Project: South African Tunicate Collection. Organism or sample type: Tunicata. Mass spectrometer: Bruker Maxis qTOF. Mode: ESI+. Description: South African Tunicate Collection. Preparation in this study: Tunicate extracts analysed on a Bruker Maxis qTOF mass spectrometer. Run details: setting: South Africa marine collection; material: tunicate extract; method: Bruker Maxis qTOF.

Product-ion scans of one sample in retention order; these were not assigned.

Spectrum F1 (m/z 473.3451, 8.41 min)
Low, up to 5%: 151.086 170.072 362.179 371.264 409.335
Mid, 5 to 25%: 127.075 161.057 173.102 179.070 210.119 219.115 219.204 223.209 225.077 226.082 229.152 233.158 234.119 245.190 248.163 249.183 250.183 251.200 253.159 253.214 263.194 285.276 295.133 357.809 362.290 363.793 367.665 370.275 370.787 471.285
Top, over 60%: 473.343

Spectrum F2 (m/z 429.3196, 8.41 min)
Low, up to 5%: 111.087 121.026 124.081 125.095 140.078 145.019 153.123 167.143 171.054 210.195 211.171 238.181 262.144 271.157 315.153 319.147 335.207 369.298 385.246 407.837 411.248 411.275 427.199 427.293
Mid, 5 to 25%: 184.074 209.190 223.205 224.206
Top, over 60%: 429.318

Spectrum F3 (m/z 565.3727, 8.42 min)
Mid, 5 to 25%: 149.128 184.072 191.142 209.192 223.211 253.226 265.172 294.284 295.169 297.240 306.202 307.222 309.297 329.103 339.177 341.221 343.228 344.227 345.204 345.242 358.183 362.777 364.164 406.723 465.375 562.381 563.364
Top, over 60%: 565.370

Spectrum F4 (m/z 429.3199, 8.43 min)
Low, up to 5%: 144.103 147.118 159.078 193.092 199.147 209.128 210.195 224.205 255.104 267.179 369.303 380.193 386.169 386.255 391.103 393.313 407.289 413.308 418.482 426.343 427.288 427.366
Mid, 5 to 25%: 184.073 209.187 223.206 427.316
Top, over 60%: 429.318

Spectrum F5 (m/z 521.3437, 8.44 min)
Low, up to 5%: 239.197 312.254
Mid, 5 to 25%: 124.998 184.074 186.129 209.190 216.066 223.209 245.185 247.124 249.083 267.195 268.197 298.243 299.159 301.206 302.144 303.232 305.215 311.253 341.277 352.872 381.211 421.217 454.278 497.523 519.294 519.390
High, 25 to 60%: 297.238 301.141
Top, over 60%: 521.342

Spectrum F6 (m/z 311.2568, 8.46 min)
Low, up to 5%: 109.102 147.115 154.075 163.047 181.103 191.104 196.019 210.120 227.143 238.122 253.218 256.130 268.201 269.192 293.122
Mid, 5 to 25%: 111.044 125.063 209.117 237.114 255.122 291.271 293.172 309.203 309.235 309.275
Top, over 60%: 311.255

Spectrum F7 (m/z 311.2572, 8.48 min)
Low, up to 5%: 96.089 109.028 109.098 111.044 141.074 163.032 167.038 181.048 195.154 195.179 251.198 256.121 291.270 292.273 293.217 293.249 294.190
Mid, 5 to 25%: 139.080 153.054 191.106 209.118 237.112 255.123 293.175 309.115 309.240 309.276
Top, over 60%: 311.255

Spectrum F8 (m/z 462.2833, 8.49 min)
Mid, 5 to 25%: 109.065 150.127 151.145 153.127 154.941 155.055 181.117 183.137 184.072 184.142 190.092 209.185 221.191 224.210 229.128 240.203 241.147 253.159 283.179 294.316 297.084 351.678 399.283 403.215 446.363 459.292 460.258 460.385
High, 25 to 60%: 223.206 462.283
Top, over 60%: 239.201

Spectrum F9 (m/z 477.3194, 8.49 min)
Mid, 5 to 25%: 127.036 130.158 132.059 183.144 184.072 184.145 196.019 199.093 209.191 221.131 223.210 224.205 237.064 237.213 245.192 249.221 253.217 255.132 256.108 257.185 297.238 326.141 329.230 333.179 337.290 435.169 454.699 463.324 474.338 475.255 475.305
High, 25 to 60%: 240.206
Top, over 60%: 239.201 477.319

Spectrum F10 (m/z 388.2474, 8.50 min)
Mid, 5 to 25%: 107.049 121.101 145.101 149.027 168.085 183.053 184.126 211.132 223.216 239.191 260.141 273.143 276.123 283.132 334.342 343.206 346.224 349.177 352.024 359.787 361.246 378.342 385.282 386.129 386.296
Top, over 60%: 388.245

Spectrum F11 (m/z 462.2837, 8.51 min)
Low, up to 5%: 167.916 178.117 223.093 253.210 283.174 341.738 346.257 361.267
Mid, 5 to 25%: 109.061 153.127 167.105 184.075 209.193 221.122 224.211 237.222 240.203 241.161 325.244 344.727 460.273 462.283
High, 25 to 60%: 183.140 223.205
Top, over 60%: 239.200

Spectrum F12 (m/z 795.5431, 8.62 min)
Low, up to 5%: 166.069 186.083 334.166 479.351
Mid, 5 to 25%: 168.084 185.074 303.196 336.308 504.313 613.558 791.578 792.587 793.537 793.578 793.644
Top, over 60%: 184.073 795.542

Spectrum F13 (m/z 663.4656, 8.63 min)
Mid, 5 to 25%: 131.049 136.066 150.093 304.163 312.254 355.287 363.260 364.230 365.134 373.254 376.250 379.215 382.236 389.260 393.216 437.241 445.228 494.376 519.471 552.250 617.374 660.432 661.452
High, 25 to 60%: 184.074 388.246
Top, over 60%: 311.255 663.462

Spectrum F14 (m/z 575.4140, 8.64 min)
Mid, 5 to 25%: 165.063 179.074 184.073 233.077 251.158 297.245 298.245 302.217 305.250 312.256 333.167 337.110 355.219 365.301 438.319 459.760 479.746 519.261 557.253
High, 25 to 60%: 311.256
Top, over 60%: 575.410

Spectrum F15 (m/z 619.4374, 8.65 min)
Mid, 5 to 25%: 184.072 194.051 223.206 288.200 309.274 312.263 313.260 315.163 319.242 325.175 329.182 333.165 333.247 334.171 337.105 338.118 341.260 345.262 353.206 355.285 388.181 405.254 425.139 437.316 480.337 512.824 524.424 570.273 571.355 617.326 617.435 617.486
Top, over 60%: 311.254 619.439

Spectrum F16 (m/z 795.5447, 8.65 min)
Low, up to 5%: 168.073 186.081 311.254 474.176 475.324 507.309
Mid, 5 to 25%: 125.001 185.079 333.155 337.100 411.205 479.267 484.313 611.518 649.664 788.870 792.568 793.583 793.648
High, 25 to 60%: 795.546
Top, over 60%: 184.074

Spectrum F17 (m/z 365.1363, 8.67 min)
Mid, 5 to 25%: 139.111 144.171 149.101 167.108 176.110 177.115 267.197 324.248 325.255
High, 25 to 60%: 121.102 146.100 148.112 171.063 184.075 185.078 194.120 195.127 213.133 256.299 284.302 305.205 315.276 316.248 325.225 347.291 349.305 362.340 363.188 363.243
Top, over 60%: 212.130 363.288 365.135

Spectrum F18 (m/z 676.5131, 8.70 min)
Low, up to 5%: 276.122
Mid, 5 to 25%: 176.107 184.071 194.115 311.258 312.259
High, 25 to 60%: 389.248
Top, over 60%: 388.246

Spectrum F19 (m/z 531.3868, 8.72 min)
Low, up to 5%: 166.129 261.111 321.274 416.190
Mid, 5 to 25%: 131.051 137.103 168.083 175.137 184.074 243.133 252.192 267.220 268.864 279.231 291.228 302.208 307.260 309.279 312.263 315.919 334.273 384.320 400.296 442.961 517.763 529.264 529.327 529.411
High, 25 to 60%: 311.256
Top, over 60%: 531.387

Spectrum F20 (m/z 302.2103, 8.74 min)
Low, up to 5%: 123.119 135.114 149.141 194.047 203.048 205.030 206.054 245.185 261.192 263.201 300.229
Mid, 5 to 25%: 133.100 190.081 259.203
Top, over 60%: 302.209

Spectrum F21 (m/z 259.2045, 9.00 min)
Mid, 5 to 25%: 105.072 119.084 121.105 133.101 145.099 159.118 161.099 161.130 163.146 185.127 219.173 256.263 257.111 257.191
Top, over 60%: 257.268 259.204

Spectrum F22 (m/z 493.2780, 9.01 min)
Mid, 5 to 25%: 237.221 238.229 260.208 277.215 493.275
Top, over 60%: 259.205

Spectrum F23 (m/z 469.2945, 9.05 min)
Low, up to 5%: 119.093 141.136 223.138 235.178 247.197 260.210 269.100 334.702
Mid, 5 to 25%: 111.081 165.058 231.173 232.180 233.186 245.187 259.203 343.230 347.161 453.316 467.277 467.315 467.359
High, 25 to 60%: 469.297
Top, over 60%: 237.222

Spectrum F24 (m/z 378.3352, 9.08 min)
Mid, 5 to 25%: 147.114 157.099 183.118 184.075 355.156 360.282 361.292 363.298 373.362 375.301 376.352
Top, over 60%: 378.335

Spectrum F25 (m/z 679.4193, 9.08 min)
Low, up to 5%: 237.222 285.182 360.228 379.341 445.255 564.427
Mid, 5 to 25%: 235.131 260.206 282.722 283.203 303.245 311.283 323.236 327.217 331.256 333.168 348.720 350.172 353.263 369.291 370.179 371.144 377.234 378.333 379.248 393.214 420.733 440.324 441.266 441.356 445.817 675.409 676.446
High, 25 to 60%: 184.077 677.477
Top, over 60%: 679.418

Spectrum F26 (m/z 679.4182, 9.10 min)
Low, up to 5%: 121.104 168.077 219.177 237.217 323.309 329.241 331.241 360.226 378.330 380.269 386.683 447.192 469.288 524.334 628.594 663.472
Mid, 5 to 25%: 184.073 185.073 251.272 337.103 385.265 421.243 442.698 621.384 676.470 677.410
High, 25 to 60%: 677.483
Top, over 60%: 679.419

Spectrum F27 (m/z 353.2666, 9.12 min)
Low, up to 5%: 125.132 198.185 268.264 333.276 349.306
Mid, 5 to 25%: 99.040 99.064 111.117 114.089 135.084 140.107 163.152 170.150 237.215 254.247 269.164 279.272 282.280 285.257 295.280 303.302 313.292 314.298 322.322 331.302 332.300 334.309 335.310 335.769 339.341 351.245 351.301
High, 25 to 60%: 321.318 353.267
Top, over 60%: 338.341

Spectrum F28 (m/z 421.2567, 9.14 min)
Low, up to 5%: 99.043 125.005 125.074 153.930 171.069 171.098 172.083 186.053 225.025 227.142 250.147 255.177 271.056 291.162 293.312 309.130 339.190 349.244 361.228 365.191 381.246 394.287 405.277 406.333 418.907
Mid, 5 to 25%: 153.055 184.073 363.285 419.320
Top, over 60%: 421.254

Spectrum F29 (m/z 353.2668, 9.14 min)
Mid, 5 to 25%: 97.049 97.063 100.083 111.064 111.117 123.115 143.085 257.179 295.277 296.289 297.223 313.215 313.291 314.290 321.313 332.308 334.349 336.367 351.244 351.285
High, 25 to 60%: 331.302
Top, over 60%: 338.342 353.266

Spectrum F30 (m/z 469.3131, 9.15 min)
Mid, 5 to 25%: 184.065 235.165 235.207 245.182 253.218 255.251 259.209 275.202 299.189 303.231 369.199 466.355 467.282 467.319
High, 25 to 60%: 237.222
Top, over 60%: 469.313

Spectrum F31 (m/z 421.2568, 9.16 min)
Low, up to 5%: 48.978 121.100 124.999 135.044 154.059 171.065 171.095 171.139 179.070 181.108 227.126 249.117 290.282 295.194 303.235 307.190 309.132 342.278 419.233 419.284
Mid, 5 to 25%: 125.056 153.057 418.331
Top, over 60%: 421.256

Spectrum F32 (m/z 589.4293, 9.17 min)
Mid, 5 to 25%: 137.102 157.119 161.061 175.130 183.073 187.142 195.150 204.152 231.159 233.172 234.153 241.113 259.205 273.223 297.112 297.178 297.243 301.138 309.235 311.260 314.286 321.285 329.224 333.170 335.290 337.309 341.159 348.708 411.359 465.775 569.439 586.472 587.384
High, 25 to 60%: 337.104 353.268
Top, over 60%: 589.428

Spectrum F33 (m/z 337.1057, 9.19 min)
Low, up to 5%: 224.130 280.250 291.273
Mid, 5 to 25%: 191.108 263.326 294.175 297.214 303.107 317.189 319.303 335.176 335.218 335.254 335.294
Top, over 60%: 337.105

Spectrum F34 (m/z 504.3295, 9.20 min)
Low, up to 5%: 184.075 210.182 223.143
Mid, 5 to 25%: 67.881 107.083 109.098 133.069 145.099 179.070 195.173 197.079 223.994 239.186 242.071 246.191 253.149 253.244 265.189 267.234 268.235 271.200 273.220 289.215 297.129 392.209 411.774 465.331 467.316 486.400 487.392 501.377 502.313 502.379
High, 25 to 60%: 252.239 504.327
Top, over 60%: 251.238

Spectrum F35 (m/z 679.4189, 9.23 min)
Low, up to 5%: 149.061 153.054 161.082 185.078 195.090 219.176 227.131 231.101 267.129 269.124 301.175 322.325 323.188 324.187 333.170 338.113 361.274 367.145 369.204 379.245 379.749 400.276 402.230 413.267 421.264 422.265 546.306 628.585 661.462 676.400 676.475 677.400 677.470 677.909
Mid, 5 to 25%: 184.074
Top, over 60%: 679.419

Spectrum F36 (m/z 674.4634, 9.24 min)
Mid, 5 to 25%: 149.066 170.937 177.137 185.086 190.056 219.176 249.117 275.188 309.130 311.256 324.189 365.132 422.260 490.252 491.406 510.809 528.302 546.313 616.393 664.658 672.429
High, 25 to 60%: 163.107 184.076 268.126 323.183 337.276 415.178 471.231 489.251 527.298 601.370 602.368 674.465
Top, over 60%: 267.123 421.254 545.310

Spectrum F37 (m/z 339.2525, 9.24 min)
Low, up to 5%: 301.254 321.274
Mid, 5 to 25%: 107.047 125.060 153.055 163.147 195.088 209.178 223.165 261.262 262.224 301.130 319.255 321.316 334.994 337.200 337.237 337.272 339.249
Top, over 60%: 337.105

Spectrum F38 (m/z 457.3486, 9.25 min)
Low, up to 5%: 144.100 178.119 184.074 197.225 198.234 237.222 243.228 311.261 336.703 413.273 441.298 443.340
Mid, 5 to 25%: 183.135 210.189 223.214 251.236 257.150 409.187 426.299 455.308
Top, over 60%: 457.350

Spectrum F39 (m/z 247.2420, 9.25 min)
High, 25 to 60%: 121.105 149.096
Top, over 60%: 105.008 109.067 121.035 123.080 194.134 203.138 221.158 222.185 247.245

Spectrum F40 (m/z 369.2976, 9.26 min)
Mid, 5 to 25%: 133.037 184.079 282.040 349.375 358.785 367.220 367.256 367.286
Top, over 60%: 369.297
